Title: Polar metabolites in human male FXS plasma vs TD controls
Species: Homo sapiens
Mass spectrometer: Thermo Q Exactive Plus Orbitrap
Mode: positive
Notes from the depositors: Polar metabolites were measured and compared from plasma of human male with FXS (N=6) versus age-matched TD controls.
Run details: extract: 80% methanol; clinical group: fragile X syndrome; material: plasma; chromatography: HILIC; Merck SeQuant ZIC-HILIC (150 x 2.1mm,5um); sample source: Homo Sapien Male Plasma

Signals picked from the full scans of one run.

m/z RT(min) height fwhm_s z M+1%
213.232 1.21 6.5e4 36 - -
482.405 1.21 3.5e4 10 - -
219.088 1.21 3.3e4 13 - -
222.112 1.23 8.3e4 84 - -
388.341 1.23 4.0e4 77 - -
224.103 1.23 3.9e4 20 - -
178.133 1.26 6.9e4 10 - -
136.067 1.26 6.0e4 32 - -
186.112 1.26 3.5e4 19 - -
122.086 1.28 5.0e4 7 - -
207.113 1.28 4.3e4 72 - -
228.123 1.28 3.3e4 19 - -
128.090 1.28 3.2e4 22 - -
118.082 1.30 1.0e5 35 - -
337.296 1.30 7.2e4 36 - -
214.099 1.30 5.7e4 59 - -
168.149 1.30 4.6e4 12 - -
241.118 1.30 4.1e4 29 - -
192.088 1.30 4.0e4 10 - -
146.092 1.30 3.9e4 22 - -
551.631 1.30 3.8e4 22 - -
205.108 1.30 3.4e4 13 - -
339.373 1.33 4.7e4 80 - -
226.118 1.33 4.2e4 23 - -
82.066 1.33 3.7e4 43 - -
184.144 1.33 3.2e4 25 - -
224.139 1.35 4.6e4 25 - -
237.164 1.35 4.1e4 33 - -
164.118 1.35 3.8e4 14 - -
137.071 1.38 1.5e5 32 - -
223.165 1.38 5.6e4 77 - -
177.113 1.38 4.5e4 33 - -
220.108 1.38 4.4e4 36 - -
147.080 1.38 4.1e4 17 - -
73.077 1.40 3.3e5 68 - -
119.060 1.40 5.5e4 61 - -
84.056 1.40 5.0e4 98 - -
215.139 1.40 4.9e4 54 - -
179.092 1.40 4.4e4 90 - -
193.108 1.40 4.4e4 19 - -
147.076 1.40 3.8e4 29 - -
482.405 1.40 3.4e4 10 - -
269.211 1.40 3.1e4 16 - -
206.154 1.42 3.3e5 41 1 15
91.055 1.42 2.7e5 17 - -
122.085 1.42 5.1e4 23 - -
178.098 1.42 5.0e4 23 - -
135.055 1.42 4.2e4 16 - -
177.139 1.42 4.0e4 38 - -
116.090 1.42 3.5e4 22 - -
172.133 1.42 3.2e4 27 - -
175.090 1.42 3.1e4 7 - -
174.102 1.42 3.1e4 7 - -
120.102 1.45 6.0e4 91 - -
223.065 1.45 4.8e4 25 - -
150.066 1.45 3.3e4 23 - -
178.133 1.47 7.7e4 12 - -
88.051 1.47 5.4e4 29 - -
281.116 1.47 5.0e4 33 - -
119.118 1.47 3.9e4 39 - -
184.097 1.47 3.6e4 23 - -
268.118 1.47 3.0e4 16 - -
208.023 1.50 9.9e4 27 - -
160.062 1.50 5.4e4 35 - -
160.967 1.50 5.1e4 22 - -
393.297 1.50 4.8e4 45 - -
208.133 1.50 4.5e4 20 - -
282.119 1.50 3.7e4 22 - -
158.040 1.50 3.5e4 9 - -
175.098 1.52 5.1e4 29 - -
204.123 1.52 4.4e4 30 - -
223.074 1.52 4.3e4 26 - -
245.113 1.52 3.3e4 17 - -
145.108 1.55 9.3e4 55 - -
172.169 1.55 4.4e4 14 - -
257.113 1.55 4.4e4 12 - -
178.114 1.57 8.3e4 71 - -
156.138 1.57 4.0e4 12 - -
91.055 1.59 2.9e5 10 - -
238.199 1.59 1.4e5 42 - -
200.092 1.59 5.3e4 67 - -
141.121 1.59 5.0e4 61 - -
122.060 1.59 4.5e4 16 - -
176.875 1.59 3.4e4 14 - -
130.123 1.62 2.3e5 74 - -
206.092 1.62 4.9e4 9 - -
195.076 1.62 4.7e4 42 - -
137.107 1.62 4.5e4 25 - -
203.139 1.62 4.2e4 19 - -
198.112 1.62 3.9e4 32 - -
225.087 1.62 3.8e4 12 - -
388.341 1.62 3.5e4 12 - -
147.092 1.62 3.4e4 16 - -
210.196 1.64 6.5e4 17 - -
136.067 1.64 5.6e4 23 - -
170.092 1.64 5.5e4 41 - -
207.076 1.64 4.1e4 36 - -
154.050 1.64 3.7e4 16 - -
163.050 1.64 3.6e4 19 - -
144.138 1.64 3.2e4 12 - -
163.123 1.64 3.2e4 7 - -
150.027 1.64 3.2e4 13 - -
199.217 1.67 1.3e5 17 - -
339.311 1.67 1.3e5 32 - -
204.138 1.67 1.0e5 39 - -
118.083 1.67 8.5e4 13 - -
122.086 1.67 6.8e4 16 - -
226.118 1.67 5.6e4 12 - -
193.154 1.67 5.4e4 77 - -
365.105 1.67 5.3e4 22 - -
245.149 1.67 4.8e4 16 - -
168.138 1.67 4.8e4 27 - -
139.098 1.67 4.4e4 49 - -
155.093 1.67 4.0e4 43 - -
252.144 1.67 4.0e4 14 - -
123.078 1.67 4.0e4 23 - -
226.107 1.67 3.2e4 16 - -
91.055 1.69 3.0e5 6 - -
137.071 1.69 1.5e5 19 - -
118.082 1.69 9.2e4 40 - -
151.097 1.69 8.1e4 25 - -
100.051 1.69 5.4e4 85 - -
163.075 1.69 3.4e4 25 - -
128.107 1.69 3.3e4 16 - -
178.133 1.71 8.0e4 9 - -
178.108 1.71 4.1e4 10 - -
122.077 1.74 6.3e4 12 - -
182.190 1.76 5.9e4 39 - -
520.355 1.79 3.6e5 7 - -
617.474 1.79 3.4e5 6 - -
619.490 1.79 2.0e5 7 - -
620.524 1.79 1.0e5 9 - -
612.519 1.81 3.6e5 11 1 48
557.456 1.81 3.3e5 9 - -
593.477 1.81 3.0e5 14 1 54
579.498 1.81 2.8e5 9 - -
812.543 1.81 2.4e5 7 - -
599.502 1.81 2.4e5 6 - -
317.268 1.81 2.3e5 10 - -
887.562 1.81 2.3e5 6 1 50
603.534 1.81 2.2e5 7 - -
634.540 1.81 2.1e5 7 - -
592.493 1.81 2.0e5 7 - -
561.487 1.81 1.8e5 7 - -
575.502 1.81 1.7e5 7 - -
640.550 1.81 1.6e5 9 - -
222.116 1.81 1.6e5 24 - -
597.508 1.81 1.6e5 6 - -
551.466 1.81 1.5e5 7 - -
547.435 1.81 1.5e5 10 - -
591.461 1.81 1.4e5 9 - -
876.558 1.81 1.2e5 6 - -
708.510 1.81 1.1e5 6 - -
625.518 1.81 9.7e4 6 - -
592.464 1.81 9.1e4 6 - -
568.493 1.81 7.6e4 10 - -
299.258 1.83 4.7e5 10 1 18
297.242 1.83 3.4e5 14 1 25
87.399 1.83 3.3e5 4 - -
750.543 1.83 3.2e5 11 1 60
680.480 1.83 3.1e5 9 1 47
531.407 1.83 3.0e5 7 - -
559.472 1.83 3.0e5 10 - -
523.436 1.83 3.0e5 11 - -
740.521 1.83 2.4e5 10 1 43
495.404 1.83 2.2e5 13 - -
610.503 1.83 2.1e5 9 - -
752.556 1.83 2.1e5 13 1 50
503.409 1.83 2.1e5 13 1 52
87.286 1.83 2.1e5 10 - -
796.525 1.83 2.0e5 17 - -
766.537 1.83 2.0e5 13 - -
764.524 1.83 1.9e5 9 - -
89.729 1.83 1.6e5 7 - -
573.451 1.83 1.6e5 13 - -
405.372 1.83 1.5e5 10 - -
505.425 1.83 1.4e5 10 - -
549.451 1.83 1.3e5 14 - -
165.091 1.83 1.1e5 23 - -
403.357 1.83 1.0e5 9 - -
350.206 1.83 9.1e4 6 - -
460.293 1.83 7.7e4 7 - -
519.404 1.86 3.8e5 11 1 36
768.552 1.86 3.7e5 17 - -
724.527 1.86 3.4e5 10 1 61
429.372 1.86 3.1e5 9 - -
90.177 1.86 2.7e5 6 - -
84.620 1.86 2.3e5 4 - -
223.064 1.86 1.4e5 7 - -
371.101 1.86 1.3e5 9 - -
799.602 1.86 1.2e5 17 - -
538.446 1.86 1.1e5 9 - -
584.488 1.86 1.1e5 10 - -
435.346 1.86 9.4e4 9 - -
315.253 1.86 8.8e4 7 - -
820.619 1.88 4.0e5 13 1 44
89.954 1.88 2.9e5 13 - -
406.081 1.88 2.8e5 11 - -
337.200 1.88 2.6e5 11 - -
295.226 1.88 2.6e5 14 - -
